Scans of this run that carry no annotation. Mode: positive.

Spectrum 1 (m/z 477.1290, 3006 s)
```text
460.0856:1000
459.1409:51
459.0996:154
451.0642:63
450.0605:160
449.0764:85
443.1549:43
442.0752:766
408.0475:93
405.0880:167
400.4783:50
384.0501:546
368.0774:97
319.9815:36
136.9541:34
120.0231:57
```

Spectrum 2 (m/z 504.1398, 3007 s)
```text
502.3474:62
494.3914:187
487.0941:344
486.1033:191
486.0850:201
485.0770:369
475.0901:94
459.1390:1000
459.1061:140
435.0760:75
427.3052:177
417.8800:64
412.0457:600
411.0974:253
395.0669:187
384.0506:172
369.2386:183
344.2301:68
333.2247:66
323.3633:67
290.2394:60
230.2601:64
215.1279:263
172.0335:73
166.9165:57
145.0601:65
```

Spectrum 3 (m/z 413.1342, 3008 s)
```text
404.7841:132
404.2856:114
397.0539:232
396.1278:184
396.0523:1000
395.7797:31
395.0662:699
387.0692:119
386.0661:504
369.0798:316
368.0751:56
343.0796:33
342.0763:163
341.0906:56
324.0839:32
324.0646:31
323.0807:37
304.0233:60
279.0274:39
175.0025:208
120.0235:54
```

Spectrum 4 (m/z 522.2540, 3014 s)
```text
505.1029:115
504.1548:36
504.1106:57
504.0948:65
495.0818:907
477.1974:52
477.1507:106
477.1256:66
477.0712:362
467.0522:47
459.1857:179
452.0761:132
441.1752:244
430.0555:67
412.0453:86
331.1386:1000
313.1281:356
185.0807:126
```

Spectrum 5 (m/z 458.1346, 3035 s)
```text
440.3363:72
440.3152:52
440.1245:494
440.0915:43
440.0583:161
439.7963:57
439.3468:57
439.0564:352
434.8952:39
431.1028:124
414.0277:47
413.1344:1000
413.0769:72
395.1225:47
368.0788:41
365.3647:30
350.0652:190
306.0760:47
259.0543:32
148.8128:35
124.0660:35
120.0236:103
```

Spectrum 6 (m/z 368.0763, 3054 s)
```text
351.0694:915
350.0660:1000
337.2122:945
242.1751:54
228.1594:38
227.1755:33
210.1489:92
```

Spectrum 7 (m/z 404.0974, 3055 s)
```text
401.3446:38
395.2754:95
387.1091:209
386.0675:74
375.9902:68
372.2468:622
371.2444:1000
370.2417:206
369.2371:43
359.0590:141
341.1984:51
340.2217:63
339.2183:158
338.2175:53
301.7160:31
259.2308:32
243.0020:36
235.1810:32
179.8230:41
120.0238:106
```

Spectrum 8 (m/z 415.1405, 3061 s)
```text
397.2697:1000
396.0694:38
373.2333:133
355.2227:660
337.2122:418
227.1755:31
```

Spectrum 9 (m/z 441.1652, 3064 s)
```text
423.1171:46
423.0612:91
422.1135:148
414.0804:32
413.0769:1000
412.0930:198
395.0665:65
202.0499:51
```

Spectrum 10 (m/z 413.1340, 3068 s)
```text
405.2856:42
404.7845:127
397.0709:93
396.4194:45
396.1278:252
396.0694:1000
395.0663:386
386.0680:84
378.1171:33
369.0798:192
368.0762:34
342.0952:56
324.0842:72
306.0753:31
304.0242:39
175.0025:55
120.0237:43
```

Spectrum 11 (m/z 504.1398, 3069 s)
```text
494.8960:45
494.3887:37
486.0833:101
485.0770:111
459.2815:48
459.1384:1000
458.1356:78
445.0890:37
431.1056:38
411.0984:138
395.0649:44
```

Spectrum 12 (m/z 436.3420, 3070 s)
```text
418.3255:234
417.3223:290
373.1859:39
337.2314:608
336.2281:1000
335.2440:44
326.2801:35
309.2534:35
228.1593:44
227.1949:154
226.1914:472
211.1522:65
210.1681:66
210.1489:271
209.1649:247
182.1540:46
```

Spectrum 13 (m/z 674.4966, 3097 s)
```text
657.4767:86
657.2353:459
630.1869:1000
618.0637:56
612.1736:120
560.3969:66
552.5029:62
460.1772:68
365.4317:62
333.9378:52
318.9148:68
308.2205:64
246.9855:66
222.2789:100
197.8014:53
187.8249:56
```

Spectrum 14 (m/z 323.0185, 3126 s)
```text
323.0187:168
305.0276:272
304.0242:1000
295.0238:221
294.0398:36
251.0339:150
```

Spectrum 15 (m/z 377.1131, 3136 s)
```text
349.0817:1000
331.0713:185
321.0507:140
```

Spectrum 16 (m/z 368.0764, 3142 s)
```text
351.0694:1000
350.0660:737
337.2122:736
242.1752:32
228.1594:35
210.1490:60
```

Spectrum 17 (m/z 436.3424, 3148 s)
```text
418.3255:390
417.3222:249
373.1860:49
357.8770:106
355.8784:51
337.2315:1000
336.2282:920
335.2435:38
326.2800:38
325.2961:30
309.2528:38
228.1600:38
227.1948:282
226.1914:517
211.1519:82
210.1683:122
210.1489:253
209.1648:260
```

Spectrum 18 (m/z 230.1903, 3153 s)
```text
230.1904:1000
218.9503:15
216.8199:14
212.1645:247
212.1276:29
202.0538:27
186.0454:57
173.1199:167
153.0853:14
151.8131:16
150.1686:19
136.0057:25
120.0236:27
115.8575:15
94.0476:18
88.0021:14
74.9988:15
73.9434:15
65.9310:12
62.0468:14
54.8987:15
50.0189:13
```

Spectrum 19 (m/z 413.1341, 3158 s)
```text
405.2841:67
404.7832:140
397.0723:56
397.0485:33
396.1275:445
396.0694:1000
395.7810:33
395.0666:108
386.0668:88
378.1156:32
370.0918:37
369.2372:56
369.0799:598
368.0756:88
342.0926:50
306.0770:36
175.0031:37
```

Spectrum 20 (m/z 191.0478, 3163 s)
```text
175.9635:35
175.0488:336
164.0005:37
163.0496:43
149.1046:34
145.9899:1000
145.0271:119
144.9822:165
129.9586:173
120.0230:36
116.9872:91
53.9225:31
```

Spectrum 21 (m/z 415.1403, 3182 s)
```text
412.7093:37
406.7473:54
398.0645:40
397.2694:155
397.2342:182
397.1426:193
397.1227:55
397.0701:152
396.4163:74
396.0688:186
387.1150:50
386.0841:44
383.2542:1000
383.2177:380
379.1303:62
370.0821:191
369.2369:176
369.0742:41
369.0625:46
357.8848:42
355.2223:124
351.2297:113
351.1920:58
341.7541:39
337.2115:119
334.6901:42
325.7878:40
313.3109:39
307.1254:45
306.0754:70
259.2018:143
256.1898:55
220.8452:38
131.9746:40
111.8780:31
```

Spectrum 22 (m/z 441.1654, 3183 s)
```text
423.1169:147
422.1136:486
414.0807:209
413.0769:1000
412.0929:621
396.1272:362
396.0682:47
395.1252:41
395.0665:242
394.0824:71
366.0870:55
265.0610:30
202.0499:161
```

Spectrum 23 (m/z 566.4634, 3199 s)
```text
557.9234:364
557.4218:651
521.0983:42
454.3466:200
453.3434:1000
436.3360:32
435.3327:251
336.2278:32
```

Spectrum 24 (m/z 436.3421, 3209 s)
```text
418.3256:207
417.3222:283
373.2228:38
357.8769:42
337.2314:502
336.2281:1000
335.2440:48
309.2536:31
228.1595:49
227.1949:128
226.1914:487
211.1520:46
210.1681:66
210.1489:203
209.1649:209
```

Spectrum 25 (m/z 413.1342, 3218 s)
```text
404.7857:91
404.2930:57
397.0709:90
396.4190:63
396.1274:558
396.0692:1000
395.0661:307
386.1497:35
386.0674:112
385.1648:48
378.1167:76
370.8554:92
369.0798:612
368.0763:100
342.0952:64
341.0926:39
324.0848:72
321.0877:47
320.1035:40
306.1192:50
306.0998:92
306.0756:98
305.1160:63
304.0242:37
175.0029:69
120.0239:36
```

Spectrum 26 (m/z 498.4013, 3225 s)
```text
481.1297:129
451.4720:66
433.3839:76
419.0683:86
411.1679:195
392.2466:333
391.7446:1000
354.9208:60
342.3178:67
326.9247:62
268.7828:58
249.3136:70
244.2551:72
226.2313:75
216.1234:114
211.1945:65
199.0616:67
194.2453:55
176.1098:56
160.8167:68
139.0907:58
```

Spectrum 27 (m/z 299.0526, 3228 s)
```text
290.0714:34
289.0788:290
257.0058:1000
256.0122:72
231.0145:74
213.0046:78
202.9839:617
201.9904:75
200.9877:41
186.9887:53
178.0360:72
176.0390:65
174.9894:53
160.9732:252
109.0765:34
```

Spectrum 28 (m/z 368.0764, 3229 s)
```text
351.0695:1000
350.0661:736
337.2123:515
210.1489:43
```

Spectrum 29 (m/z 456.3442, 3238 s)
```text
438.3566:102
438.3314:1000
437.3394:458
355.2373:371
354.2540:124
337.2122:216
245.2012:168
245.1860:108
228.1747:83
212.1645:104
209.1649:30
184.1696:31
```

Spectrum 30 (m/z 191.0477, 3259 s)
```text
175.0489:447
173.0962:68
173.0632:85
164.7980:53
163.0513:62
163.0375:119
162.8226:48
149.1270:45
145.9900:1000
145.0271:106
144.9823:184
129.9585:195
119.0110:99
116.9961:78
116.8758:41
114.9231:66
113.9826:42
75.9995:49
66.0269:40
60.9463:53
55.9018:49
```

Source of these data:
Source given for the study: environmental samples
Instrument: LTQ Orbitrap Velos Pro
This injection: health: hydraulic fracturing unimpacted; time: day 28; treatment: DBNPA biocide; material: stream water; microcosm type: biotic; setting: East Elk stream
Data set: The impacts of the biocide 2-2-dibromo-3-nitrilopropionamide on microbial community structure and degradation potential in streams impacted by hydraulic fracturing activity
